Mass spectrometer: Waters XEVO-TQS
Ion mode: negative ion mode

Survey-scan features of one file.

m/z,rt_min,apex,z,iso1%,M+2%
311.070,1.32,4.3e6,-,-,-
289.944,1.32,4.3e6,-,-,-
263.568,1.32,4.2e6,-,-,-
290.136,1.32,4.1e6,-,-,-
325.473,1.32,4.1e6,-,-,-
285.975,1.32,3.8e6,-,-,-
263.633,1.32,3.7e6,-,-,-
283.606,1.32,3.6e6,-,-,-
285.783,1.32,3.5e6,-,-,-
157.167,1.32,3.4e6,-,-,-
310.621,1.32,3.4e6,-,-,-
160.752,1.32,3.1e6,-,-,-
285.527,1.32,3.0e6,-,-,-
383.087,1.32,3.0e6,-,-,-
201.278,1.32,3.0e6,-,-,-
264.209,1.32,2.9e6,-,-,-
118.753,1.32,2.6e6,-,-,-
325.409,1.36,4.5e6,-,-,-
174.709,1.36,4.5e6,-,-,-
200.765,1.36,4.5e6,-,-,-
237.321,1.36,4.3e6,-,-,-
116.384,1.36,3.8e6,-,-,-
268.882,1.36,3.7e6,-,-,-
286.039,1.36,3.7e6,-,-,-
269.202,1.36,3.6e6,-,-,-
218.947,1.36,3.3e6,-,-,-
274.708,1.36,3.0e6,-,-,-
298.906,1.36,3.0e6,-,-,-
199.101,1.36,2.9e6,-,-,-
232.263,1.36,2.8e6,-,-,-
234.376,1.36,2.6e6,-,-,-
231.559,1.36,2.5e6,-,-,-
285.591,1.41,4.2e6,-,-,-
218.179,1.41,3.9e6,-,-,-
324.641,1.41,3.8e6,-,-,-
339.237,1.41,3.4e6,-,-,-
156.975,1.41,3.3e6,-,-,-
198.845,1.41,3.0e6,-,-,-
265.041,1.41,2.9e6,-,-,-
339.365,1.41,2.9e6,-,-,-
241.354,1.41,2.6e6,-,-,-
178.614,1.41,2.5e6,-,-,-
220.292,1.45,4.5e6,-,-,-
338.789,1.45,4.3e6,-,-,-
382.703,1.45,4.2e6,-,-,-
220.932,1.45,3.8e6,-,-,-
119.201,1.45,3.5e6,-,-,-
264.785,1.45,3.3e6,-,-,-
225.861,1.45,3.2e6,-,-,-
225.989,1.45,3.1e6,-,-,-
264.977,1.45,3.0e6,-,-,-
274.900,1.45,3.0e6,-,-,-
199.165,1.45,2.9e6,-,-,-
424.952,1.45,2.7e6,-,-,-
325.601,1.45,2.5e6,-,-,-
324.769,1.49,4.5e6,-,-,-
225.221,1.49,4.5e6,-,-,-
339.109,1.49,4.3e6,-,-,-
241.290,1.49,4.3e6,-,-,-
175.221,1.49,4.2e6,-,-,-
338.853,1.49,4.2e6,-,-,-
219.587,1.49,4.1e6,-,-,-
267.346,1.49,4.1e6,-,-,-
220.996,1.49,4.0e6,-,-,-
299.098,1.49,3.9e6,-,-,-
174.645,1.49,3.7e6,-,-,-
220.804,1.49,3.6e6,-,-,-
224.965,1.49,3.5e6,-,-,-
220.868,1.49,3.4e6,-,-,-
217.603,1.49,3.4e6,-,-,-
249.100,1.49,2.9e6,-,-,-
338.725,1.49,2.6e6,-,-,-
382.959,1.49,2.4e6,-,-,-
118.817,1.54,4.5e6,-,-,-
118.945,1.54,4.1e6,-,-,-
221.060,1.54,4.0e6,-,-,-
172.788,1.54,4.0e6,-,-,-
196.796,1.54,3.7e6,-,-,-
240.650,1.54,3.6e6,-,-,-
236.425,1.54,3.6e6,-,-,-
225.605,1.54,3.6e6,-,-,-
225.285,1.54,3.5e6,-,-,-
225.093,1.54,3.4e6,-,-,-
219.011,1.54,3.2e6,-,-,-
198.973,1.54,2.8e6,-,-,-
293.209,1.54,2.7e6,-,-,-
192.827,1.58,4.4e6,-,-,-
267.410,1.58,4.4e6,-,-,-
241.034,1.58,4.3e6,-,-,-
169.011,1.58,4.2e6,-,-,-
179.254,1.58,4.1e6,-,-,-
225.797,1.58,3.9e6,-,-,-
240.714,1.58,3.8e6,-,-,-
192.955,1.58,3.7e6,-,-,-
221.124,1.58,3.5e6,-,-,-
225.669,1.58,3.5e6,-,-,-
200.573,1.58,3.4e6,-,-,-
298.970,1.58,3.4e6,-,-,-
193.019,1.58,3.3e6,-,-,-
154.926,1.58,3.2e6,-,-,-
140.905,1.58,2.8e6,-,-,-
137.832,1.58,2.6e6,-,-,-
197.180,1.63,4.3e6,-,-,-
196.860,1.63,4.3e6,-,-,-
298.650,1.63,3.8e6,-,-,-
175.157,1.63,3.8e6,-,-,-
172.596,1.63,3.7e6,-,-,-
173.236,1.63,3.6e6,-,-,-
225.733,1.63,3.3e6,-,-,-
274.836,1.63,3.3e6,-,-,-
155.054,1.63,3.3e6,-,-,-
174.517,1.63,3.2e6,-,-,-
293.081,1.63,3.2e6,-,-,-
226.053,1.63,3.1e6,-,-,-
196.668,1.63,3.0e6,-,-,-
268.818,1.63,2.8e6,-,-,-
374.445,1.63,2.7e6,-,-,-
225.541,1.63,2.6e6,-,-,-
236.040,1.63,2.6e6,-,-,-
212.801,1.63,2.4e6,-,-,-
137.960,1.63,2.3e6,-,-,-
119.073,1.67,4.5e6,-,-,-
118.881,1.67,4.4e6,-,-,-
172.724,1.67,4.3e6,-,-,-
217.923,1.67,4.2e6,-,-,-
154.798,1.67,4.0e6,-,-,-
135.463,1.67,3.6e6,-,-,-
224.709,1.67,3.4e6,-,-,-
192.891,1.67,3.4e6,-,-,-
298.714,1.67,3.4e6,-,-,-
218.627,1.67,3.2e6,-,-,-
248.652,1.67,3.1e6,-,-,-
239.049,1.67,3.1e6,-,-,-
424.760,1.67,3.0e6,-,-,-
196.604,1.67,2.9e6,-,-,-
424.888,1.67,2.9e6,-,-,-
221.252,1.67,2.9e6,-,-,-
218.755,1.67,2.8e6,-,-,-
146.731,1.67,2.5e6,-,-,-
95.000,1.67,2.3e6,-,-,-
242.122,1.67,2.2e6,-,-,-
173.108,1.71,4.4e6,-,-,-
172.916,1.71,4.3e6,-,-,-
174.581,1.71,4.1e6,-,-,-
374.509,1.71,3.9e6,-,-,-
175.093,1.71,3.9e6,-,-,-
173.044,1.71,3.9e6,-,-,-
219.523,1.71,3.5e6,-,-,-
218.691,1.71,3.3e6,-,-,-
146.923,1.71,3.1e6,-,-,-
298.778,1.71,3.0e6,-,-,-
238.089,1.71,2.9e6,-,-,-
214.914,1.71,2.7e6,-,-,-
168.563,1.71,2.7e6,-,-,-
202.942,1.71,2.7e6,-,-,-
241.994,1.71,2.5e6,-,-,-
425.336,1.71,2.4e6,-,-,-
424.632,1.71,2.0e6,-,-,-
219.651,1.76,4.2e6,-,-,-
156.911,1.76,3.7e6,-,-,-
118.689,1.76,3.5e6,-,-,-
298.842,1.76,3.3e6,-,-,-
219.075,1.76,3.1e6,-,-,-
173.172,1.76,3.0e6,-,-,-
192.699,1.76,3.0e6,-,-,-
424.696,1.76,2.9e6,-,-,-
218.883,1.76,2.7e6,-,-,-
425.080,1.76,2.7e6,-,-,-
225.029,1.76,2.7e6,-,-,-
94.808,1.76,2.6e6,-,-,-
219.203,1.80,2.6e6,-,-,-
382.959,1.85,3.1e6,-,-,-
424.824,1.85,2.9e6,-,-,-
425.144,1.85,2.9e6,-,-,-
222.852,1.85,2.3e6,-,-,-
424.568,1.85,2.2e6,-,-,-
210.048,1.85,1.8e6,-,-,-
150.765,1.89,1.7e6,-,-,-
115.232,1.98,2.8e6,-,-,-
248.716,1.98,2.0e6,-,-,-
146.859,2.02,2.5e6,-,-,-
248.780,2.02,1.4e6,-,-,-
150.829,2.02,1.3e6,-,-,-
114.464,2.06,2.8e6,-,-,-
134.951,2.11,2.7e6,-,-,-
169.843,2.11,1.0e6,-,-,-
133.479,2.15,4.2e6,-,-,-
135.143,2.15,4.0e6,-,-,-
134.887,2.15,3.3e6,-,-,-
135.271,2.15,3.0e6,-,-,-
135.207,2.15,3.0e6,-,-,-
135.335,2.15,2.5e6,-,-,-
125.476,2.15,1.7e6,-,-,-
397.618,2.15,9.1e5,-,-,-
134.567,2.20,1.7e6,-,-,-
170.804,2.20,1.7e6,-,-,-
170.932,2.20,1.5e6,-,-,-
170.740,2.20,1.3e6,-,-,-
171.124,2.20,1.3e6,-,-,-
135.079,2.24,3.0e6,-,-,-
